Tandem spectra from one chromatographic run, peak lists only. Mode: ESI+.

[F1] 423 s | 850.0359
strong (>30%): 808.0009
medium (5-30%): 127.0533 170.9996 226.7406 236.9601 302.2191 324.9337 337.9411 348.9657 409.8514 453.9204 475.9559 481.0017 492.7402 496.0681 533.5203 543.9590 574.3033 675.9783 681.1321 695.9820 808.9941

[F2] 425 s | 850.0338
strong (>30%): 808.0004
medium (5-30%): 173.9927 175.9862 286.0145 319.9341 327.7059 332.2033 339.9337 355.1162 359.9496 380.7286 431.9416 460.9725 543.9595 563.9608 601.8026 650.1859 675.9901 696.0116 719.0825 772.0219 808.9998

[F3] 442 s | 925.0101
strong (>30%): 922.0093 923.0118
medium (5-30%): 677.9732 789.9860 790.9927
weak (<5%): 565.9647

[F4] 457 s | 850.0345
strong (>30%): 807.9960
medium (5-30%): 175.9907 185.9552 245.9429 254.9820 299.9268 317.9290 320.9182 370.9854 411.9412 431.9553 481.5819 495.9524 543.9585 563.9555 616.3455 655.9695 668.4956 675.9664 685.7258 808.9974 810.0010

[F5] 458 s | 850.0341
strong (>30%): 807.9960 808.9954
medium (5-30%): 187.1024 195.1030 339.9673 359.9468 431.9271 451.9568 459.4069 523.9487 527.0303 543.9614 563.9571 585.9855 636.9670 655.9930 675.9835 687.9117 696.0020 742.9304 792.4218 810.0120

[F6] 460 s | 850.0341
strong (>30%): 808.0052
medium (5-30%): 95.0163 173.9926 228.9096 245.0166 299.9185 319.9291 339.9398 368.9677 397.6503 399.1957 440.0185 451.1178 451.9578 543.9520 563.9739 583.9758 675.9734 682.3743 693.9933 781.4514 808.9980

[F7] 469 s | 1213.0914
strong (>30%): 292.1064 294.1024
medium (5-30%): 121.1405 131.9475 136.0692 247.2052 256.1308 275.1465 286.0075 293.1079 303.1886 442.0747 540.4659 654.1804 663.9600 815.0875 880.6555 979.4663 1072.4471 1164.9243 1167.4799 1201.5850

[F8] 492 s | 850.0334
strong (>30%): 808.0036
medium (5-30%): 136.0752 175.9670 175.9864 267.0035 276.9949 293.2148 296.2148 328.6862 339.9195 360.9605 416.9611 452.9463 526.5870 543.9459 563.9543 572.3156 655.9641 675.9844 700.5389 808.9950 809.9742

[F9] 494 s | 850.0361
strong (>30%): 808.0040
medium (5-30%): 120.0842 162.9985 175.9909 192.1176 317.9540 403.9735 410.1050 426.4843 431.9470 452.9581 539.2680 563.9714 655.9700 656.9881 675.9850 676.9826 694.6672 804.9478 808.9924 810.0208 824.2955

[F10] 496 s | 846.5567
strong (>30%): 807.9993
medium (5-30%): 131.0801 155.0034 221.9589 222.1309 265.9250 280.1507 282.7351 286.0949 431.9390 434.9602 441.9837 451.9548 471.9622 472.9341 583.9796 631.3734 655.9915 675.9796 727.5713 808.5772 808.9977

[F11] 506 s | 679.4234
strong (>30%): 351.2139
medium (5-30%): 185.0389 217.1224 241.8147 292.1013 301.6895 323.1741 347.3794 348.1960 352.2178 367.1704 373.1845 466.9494 496.8435 597.9507
weak (<5%): 101.1215 247.2049 321.1593 369.7672 430.7693 500.6972 538.6761

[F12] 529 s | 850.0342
strong (>30%): 807.9991
medium (5-30%): 238.9513 244.9042 258.9094 262.0122 262.9247 320.9278 339.9373 349.9775 402.8781 411.9450 451.9599 459.0911 480.6784 488.7805 523.9523 582.7234 655.9707 675.9730 693.9797 776.3127 809.0113

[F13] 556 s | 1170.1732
strong (>30%): 249.1836
medium (5-30%): 95.0978 137.0903 213.2251 250.1593 250.1898 251.1322 251.1606 376.0244 470.9625 558.9111 701.3085 722.9083 778.9214 883.6287 921.2763 943.9803 945.0010 993.3243 993.7258 1008.6383 1157.0034

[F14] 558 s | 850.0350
strong (>30%): 807.9979
medium (5-30%): 175.9842 184.9661 212.9244 255.0109 273.2515 287.9935 298.8688 314.8635 355.1835 359.9510 386.3490 431.9460 432.9495 451.9524 473.9413 501.9769 542.4899 563.9661 655.9617 675.9833 809.0022

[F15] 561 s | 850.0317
strong (>30%): 808.0034
medium (5-30%): 215.9765 227.9200 245.9415 275.1400 297.9406 310.0718 355.1836 358.9370 371.1392 429.6925 440.5237 543.9525 609.0158 655.9858 675.9807 783.4109 790.6584 809.0120 809.9615 809.9993 848.3952

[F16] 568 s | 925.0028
strong (>30%): 922.0109 923.0146
medium (5-30%): 677.9740 789.9871
weak (<5%): 791.0024

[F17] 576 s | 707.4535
strong (>30%): 365.2287
medium (5-30%): 120.9895 180.9121 181.1451 230.0794 296.1842 333.2124 335.8917 339.1606 349.1696 350.1676 351.1936 364.7597 366.2325 367.1752 368.1086 368.1795 399.2099 418.2304 449.1584 457.1319 529.2352

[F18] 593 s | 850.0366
strong (>30%): 675.9790 808.0019
medium (5-30%): 97.0289 214.8878 227.9378 242.9707 247.9348 248.9246 311.0572 425.8597 431.9410 523.9398 523.9733 563.9474 583.9700 635.9715 673.8273 693.9777 695.9973 729.9083 807.7977 809.0140

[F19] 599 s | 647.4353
strong (>30%): 335.2169 336.2221
medium (5-30%): 113.0588 173.9506 174.1344 177.1095 197.0874 286.1490 294.2555 313.8507 323.0136 335.6583 337.2290 342.8138 343.2082 353.2320 355.2098 361.9560 385.0708 551.2587 600.2165 601.5045

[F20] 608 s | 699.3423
strong (>30%): 365.1091 537.3046 538.2985
medium (5-30%): 129.0983 131.0755 203.0606 293.0410 317.0531 325.1667 347.1008 358.6688 359.1703 366.8529 377.1211 380.0720 410.8710 421.1349 502.0388 505.2727 626.3271 633.7458 696.7300

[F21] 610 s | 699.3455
strong (>30%): 537.2989
medium (5-30%): 156.0299 163.1535 189.9526 246.0704 257.0106 265.1919 266.9059 329.0833 333.2113 347.0865 365.1056 365.1510 400.1702 403.1218 421.1325 430.1955 456.0853 538.3085 539.3074 596.2972 642.1006

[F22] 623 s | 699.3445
strong (>30%): 537.3032
medium (5-30%): 149.0138 181.0405 185.0380 203.0535 228.2263 262.2378 277.1389 278.1322 347.0980 358.1699 358.6602 421.1236 456.1192 537.9838 538.3088 539.3023 543.8625 553.3115 598.4278 605.4104 614.6323

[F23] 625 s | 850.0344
strong (>30%): 807.9941
medium (5-30%): 151.0274 175.9881 199.9842 222.7988 227.9379 238.9544 266.9646 359.9366 405.7997 408.9934 410.9842 411.9458 462.9201 543.9490 563.9716 615.8173 655.9739 675.9649 676.9842 808.9946 810.0106

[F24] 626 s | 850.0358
strong (>30%): 807.9980
medium (5-30%): 144.0056 173.9898 244.8295 254.9758 256.9672 289.2816 299.9310 339.9379 402.0995 457.9106 471.9500 480.0126 563.9731 564.9500 583.9611 636.0027 675.9744 676.9810 808.1213 808.9984 809.3526

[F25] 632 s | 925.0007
strong (>30%): 922.0089 923.0103
medium (5-30%): 565.9608 677.9737 789.9916 790.9909
weak (<5%): 321.9295 433.9399 453.9506 566.9507

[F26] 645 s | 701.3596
strong (>30%): 539.3248 701.3639
medium (5-30%): 143.1090 171.1010 194.1229 215.1564 244.9261 259.0825 305.0803 330.2579 354.8347 363.0931 365.0990 418.0797 442.5016 480.2686 540.3291 543.3502 554.7313 594.5346 627.2146 699.5861

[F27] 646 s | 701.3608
strong (>30%): 539.3165 701.3697
medium (5-30%): 96.1312 166.0851 185.0487 187.1160 203.0572 228.0250 239.1175 255.7996 287.9191 324.2236 365.1045 366.1863 405.4790 525.2269 540.3154
weak (<5%): 221.1442 229.0661 359.1856 495.1197 690.5189

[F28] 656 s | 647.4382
strong (>30%): 335.2186
medium (5-30%): 151.9559 154.0361 269.0140 278.0626 336.2206 337.2201 357.1930 369.1919 427.4138 474.2899
weak (<5%): 147.0789 201.1625 265.7108 285.0859 287.1362 291.2009 341.2419 351.1812 371.1735 385.1566 614.4134

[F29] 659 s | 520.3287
strong (>30%): 184.0742
medium (5-30%): 105.1110 106.0948 125.0025 125.9720 161.1313 178.1254 184.0415 184.1279 185.0798 215.2060 225.9830 246.9456 264.2465 275.8799 323.2211 337.0562 337.2536 339.2705 339.9674 343.1823 503.2932

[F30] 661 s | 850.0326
strong (>30%): 808.0023
medium (5-30%): 147.8935 155.9787 161.0338 216.2202 308.9581 328.9770 359.9633 427.9652 431.9513 446.9421 451.9463 460.9865 517.8183 524.9624 528.7861 537.7531 543.9566 650.4490 675.9699 676.9981 809.0206

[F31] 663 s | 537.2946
strong (>30%): 537.3024
medium (5-30%): 203.0510 277.1406 317.1913 375.2617 441.1752 500.0431
weak (<5%): 147.0443 192.9350 193.1313 253.0218 279.9075 319.1830 323.2280 326.6902 335.2517 371.0659 383.8412 412.6683 489.2558 515.7776 535.1990

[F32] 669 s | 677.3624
strong (>30%): 677.3691
medium (5-30%): 204.9342 220.9327 266.1552 279.3216 295.1879 324.2054 363.2089 365.1087 370.6633 381.8239 383.1667 407.2641 421.1206 439.1373 442.7566 515.3161 516.3260 517.3237 537.3235 642.4230 659.8629

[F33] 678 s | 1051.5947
strong (>30%): 537.3022 538.3074
medium (5-30%): 277.1375 369.1956 490.3308 538.4606 539.3173
weak (<5%): 121.1055 158.9659 181.0941 350.8979 371.7029 408.6675 504.6604 517.9861 519.0466 534.7759 536.7661 682.2648 757.9182 773.0834 877.8463

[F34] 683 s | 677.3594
strong (>30%): 515.3157 677.3694
medium (5-30%): 185.0581 186.0151 188.0702 242.9274 259.0569 265.1499 344.8546 346.8681 348.7686 349.1664 365.2083 369.8212 370.8707 450.1627 476.1469 486.1091 516.3311 525.7199 665.9925 670.1749

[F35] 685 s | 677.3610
strong (>30%): 515.3173
medium (5-30%): 347.0928 347.1673 516.3221 517.3296
weak (<5%): 185.0466 259.0839 347.6685 348.0980 421.1341

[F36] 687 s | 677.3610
strong (>30%): 515.3163 677.3708
medium (5-30%): 516.3238
weak (<5%): 134.8808 137.0204 147.0331 181.2040 185.0417 203.0515 238.2536 276.1543 313.2798 347.0920 421.1415 516.1894 517.3255

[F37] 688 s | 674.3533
strong (>30%): 145.0441 226.9474 239.2270 240.1189 247.1614 313.2705 314.2819 314.8635 338.6769 347.6618 375.1451 422.9160 423.2435 433.2394 466.2363 471.4378 497.7495 515.3161 583.1514 597.5959 628.9105 636.0331

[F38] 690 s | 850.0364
strong (>30%): 675.9774 808.0014
medium (5-30%): 129.9864 154.9952 194.0037 227.1243 231.2885 234.9777 261.9576 299.9302 365.8475 369.9705 392.7676 431.9398 543.9652 544.9727 583.9879 655.9531 676.9673 677.9755 695.9835 809.0048

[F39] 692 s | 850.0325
strong (>30%): 807.9910
medium (5-30%): 175.9964 225.9230 251.0786 253.9661 254.7661 287.9055 317.9327 341.1940 359.9177 438.0080 511.9833 543.9681 556.8519 563.9522 576.6998 600.7379 624.1675 648.8004 675.9736 808.9944 833.4348

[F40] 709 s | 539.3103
strong (>30%): 539.3174
medium (5-30%): 107.0790 143.0423 150.9663 162.8665 203.0483 206.9967 226.9084 239.0252 259.0835 295.1232 300.9298 322.0377 341.0030 342.9295 377.2605 395.9849 417.8233 451.4811 453.9558 454.9224 511.2227

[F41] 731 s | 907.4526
strong (>30%): 97.0329 127.0426 149.1402 193.1591 203.0504 311.1591 335.2608 339.8572 349.2259 371.1620 375.8701 405.1265 406.1387 519.2708 549.1203 629.2388 665.0322 672.5985 681.3505 745.4333 746.4160 881.9079

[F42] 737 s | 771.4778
strong (>30%): 771.4883
medium (5-30%): 111.0509 184.0738 195.0668 197.9684 215.0891 226.9519 239.2560 303.0949 315.1776 330.1130 352.8914 543.3431 565.3303 685.3710 686.3828 695.9004 705.2351 705.4061 707.4099 727.4529 769.6613

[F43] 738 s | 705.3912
strong (>30%): 543.3499 544.3524
medium (5-30%): 347.0912 545.3498 546.3484
weak (<5%): 142.9684 191.0486 196.9224 218.9240 226.8753 229.1322 261.2267 271.1693 421.1352 426.7924 516.9127 519.3274 521.1024 531.6687 572.3679 596.8124 699.9279

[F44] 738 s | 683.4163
strong (>30%): 267.2674 268.2759 341.3047
medium (5-30%): 95.0880 109.1077 151.1056 163.0624 194.1261 243.1215 249.2611 315.1776 327.1904 342.3020 355.1851 360.3368 405.2672 549.2459 597.3297 597.9285 598.3311 608.2098 681.0952

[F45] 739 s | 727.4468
strong (>30%): 105.0722 109.0261 142.0869 149.0891 155.1025 172.0734 184.0738 185.8033 209.1238 215.0862 307.1450 318.8666 328.2064 374.2394 391.1833 411.2423 417.2903 424.4602 541.4376 593.1229 645.3625 663.2982

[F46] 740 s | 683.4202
strong (>30%): 129.9841 169.2161 181.1181 243.2065 294.8633 303.1296 318.1740 331.1664 333.1758 341.3066 352.6821 353.2965 354.2874 375.1988 386.7204 398.8097 404.8460 457.2634 463.0956 567.1755 590.4117 598.2964

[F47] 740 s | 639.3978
strong (>30%): 639.4046
medium (5-30%): 105.0722 127.1048 133.0654 172.0708 177.1067 199.1018 200.1024 210.9960 214.1153 217.0991 225.1877 245.1472 259.1240 261.1399 287.1495 315.1799 391.3015 434.2174 517.2297 553.2883 637.4691

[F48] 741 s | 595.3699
strong (>30%): 99.1063 127.0352 155.0681 171.0827 203.0298 215.0877 227.0312 229.1082 243.1244 245.1254 248.9543 249.2496 303.1504 371.1695 427.9610 430.6910 436.5222 485.0475 509.2715 556.1570 592.3855 593.3663

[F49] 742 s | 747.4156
strong (>30%): 469.2039 470.2056 519.2891 520.3027
medium (5-30%): 119.0857 148.0847 161.1327 191.0542 193.1147 203.0540 227.1721 243.0816 243.2251 261.2305 262.9344 269.1673 307.1578 335.2564 427.1913 469.1412 630.1834 745.4163

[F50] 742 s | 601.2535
strong (>30%): 601.2598
medium (5-30%): 198.9647 228.9799 270.9885 345.0201 598.3903 598.8851 599.3938
weak (<5%): 110.1028 126.9484 151.1105 210.9594 275.0652 285.1563 342.7839 361.2063 434.8562 439.2459 445.7520 469.2404 509.6171 544.0898

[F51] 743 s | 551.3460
strong (>30%): 115.9572 127.0419 155.0727 166.1235 171.0619 172.0838 199.0901 271.0612 274.1362 303.1445 334.1573 339.9378 396.9952 450.4580 465.2558 474.3633 494.2695 501.3167 505.9933 510.3497 520.0488 520.3348

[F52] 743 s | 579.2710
strong (>30%): 353.2682 576.8839
medium (5-30%): 115.0395 128.9401 142.0807 149.0187 156.8549 173.0172 178.1094 212.9899 230.9939 249.0093 259.1721 282.9727 331.2061 341.0502 354.2687 355.3297 372.1634 445.2775 576.3821 577.3821

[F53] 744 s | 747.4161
strong (>30%): 469.2059 519.2880
medium (5-30%): 109.1048 110.0632 111.0866 123.1068 129.0645 137.1066 185.0453 211.1291 225.0922 255.1570 262.2346 309.1716 335.2613 371.1466 471.1976 520.2983 567.3446 576.3882 585.3932 604.3973

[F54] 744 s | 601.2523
strong (>30%): 601.2609
medium (5-30%): 198.9687 270.9822 345.0208 359.2271 598.3980
weak (<5%): 101.0476 107.0893 126.9433 133.0988 177.0088 181.9468 203.0299 204.1487 230.9980 237.1549 240.9646 283.1670 289.0110 435.3006 465.0508 598.9000

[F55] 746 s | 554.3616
strong (>30%): 122.0645 125.9921 144.0773 188.1030 215.1651 226.9504 228.1333 239.2345 279.2355 282.2635 292.1187 312.3082 313.2614 327.8462 340.3308 365.2197 379.2812 473.4624 519.3264 547.3915 551.3605 552.8392

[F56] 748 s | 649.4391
strong (>30%): 649.4443
medium (5-30%): 117.0378 159.0812 175.1068 184.8929 219.1037 219.1361 221.1382 281.1476 295.1060 332.9687 335.2592 345.1390 348.2073 349.8508 350.2344 368.2648 401.1980 415.2640 584.1463 619.8143 646.4299

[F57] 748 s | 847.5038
strong (>30%): 351.2199 519.2905 569.2885 570.2931 779.4402 780.4581 807.9959 845.5063
medium (5-30%): 115.0759 181.0110 195.1396 268.1593 319.9337 329.2566 368.9641 439.8176 449.3141 477.1808 520.3023 543.8068 667.4516 809.0154

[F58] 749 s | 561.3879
strong (>30%): 135.1097 145.1087 163.0544 204.9714 236.1751 259.0855 283.2104 283.2875 297.1781 331.9962 334.3284 367.1733 390.9512 397.1461 416.1852 430.3731 496.3161 505.7830 517.3745 545.3674 556.6875 558.5486

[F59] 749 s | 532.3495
strong (>30%): 133.0953 135.0796 144.0796 201.1088 232.1852 235.9702 262.1604 293.2013 319.2364 329.2298 377.2034 382.8437 415.2641 442.1414 448.2853 457.2422 489.3527 497.3336 499.2646 527.2861 529.3350 530.3417

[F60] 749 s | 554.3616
strong (>30%): 111.0488 118.9706 133.0891 163.1485 187.0398 190.1365 226.9443 231.1099 231.9973 239.2344 257.2577 264.9456 267.1662 311.2327 387.4566 456.3106 468.7362 519.2459 520.3350 533.4095 551.3622 552.3690

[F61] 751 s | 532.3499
strong (>30%): 133.0884 144.0724 148.9433 173.9688 177.0829 265.9670 277.1340 293.1773 329.2377 346.8678 357.1364 397.2610 410.8993 420.9982 423.8617 433.9561 460.3626 465.2137 480.4339 493.3010 525.2906 530.8403

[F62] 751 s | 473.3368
strong (>30%): 473.3436
medium (5-30%): 148.9296 171.0115 175.0099 176.9160 194.9424 195.1334 236.1414 251.0463 301.1388 307.1094 341.1498 344.9652 363.1622 364.1753 395.4304 418.7878 425.7774 429.1599 437.1669 470.0189 471.3553

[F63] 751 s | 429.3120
strong (>30%): 113.9832 116.0001 120.9762 158.9662 160.0894 189.0649 189.1497 191.0101 246.1766 270.2753 296.2353 311.2939 321.8197 329.1698 371.1349 390.2627 405.9800 412.3449 427.1049 427.2366 427.3353 427.7963

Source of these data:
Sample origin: Psychotria capitata
MS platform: impact
Preparation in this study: Plant extracts analysed at 10x, 20x or 100x dilution by LC-MS/MS on a Bruker impact QTOF.
This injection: dose: 10x dilution; material: plant extract
Dataset: Psychotria Plant Extracts
